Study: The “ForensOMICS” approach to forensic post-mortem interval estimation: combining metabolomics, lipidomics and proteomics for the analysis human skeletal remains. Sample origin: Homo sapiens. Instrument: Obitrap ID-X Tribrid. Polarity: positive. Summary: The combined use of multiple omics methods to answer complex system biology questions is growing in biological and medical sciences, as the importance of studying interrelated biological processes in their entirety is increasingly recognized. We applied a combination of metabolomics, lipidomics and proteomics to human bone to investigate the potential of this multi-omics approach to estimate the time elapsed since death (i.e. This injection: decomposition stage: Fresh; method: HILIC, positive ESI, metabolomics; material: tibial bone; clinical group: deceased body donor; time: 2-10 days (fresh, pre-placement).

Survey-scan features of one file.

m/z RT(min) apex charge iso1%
804.4880 6.73 4.9e4 - -
735.0210 6.73 4.7e4 - -
245.1602 6.76 1.1e5 - -
118.0971 6.76 9.3e4 - -
179.1174 6.76 8.1e4 - -
398.2030 6.76 7.1e4 - -
344.1447 6.76 7.1e4 - -
173.1280 6.76 6.6e4 - -
815.0765 6.76 5.2e4 - -
651.4831 6.76 5.0e4 - -
420.1851 6.76 4.3e4 - -
144.1015 6.78 7.4e4 - -
430.7935 6.79 3.3e5 - -
184.9850 6.79 3.2e5 - -
521.7715 6.79 3.1e5 - -
429.8093 6.79 2.4e5 - -
487.8104 6.79 2.1e5 - -
488.8217 6.79 2.1e5 - -
451.7895 6.79 1.9e5 - -
139.9875 6.79 1.8e5 - -
408.7913 6.79 1.6e5 - -
510.8260 6.79 1.6e5 - -
468.8152 6.79 1.5e5 - -
587.7378 6.79 1.4e5 - -
568.7158 6.79 1.3e5 - -
467.8022 6.79 1.2e5 - -
588.7221 6.79 1.2e5 - -
490.8183 6.79 1.2e5 - -
143.9586 6.79 1.2e5 - -
186.9805 6.79 1.2e5 - -
140.9953 6.79 1.2e5 - -
495.7951 6.79 1.1e5 - -
687.6386 6.79 9.8e4 - -
527.7145 6.79 9.4e4 - -
161.9692 6.79 9.3e4 - -
141.9829 6.79 8.1e4 - -
535.8372 6.79 7.0e4 - -
519.7761 6.79 5.5e4 - -
142.9907 6.79 5.2e4 - -
491.8111 6.79 4.9e4 - -
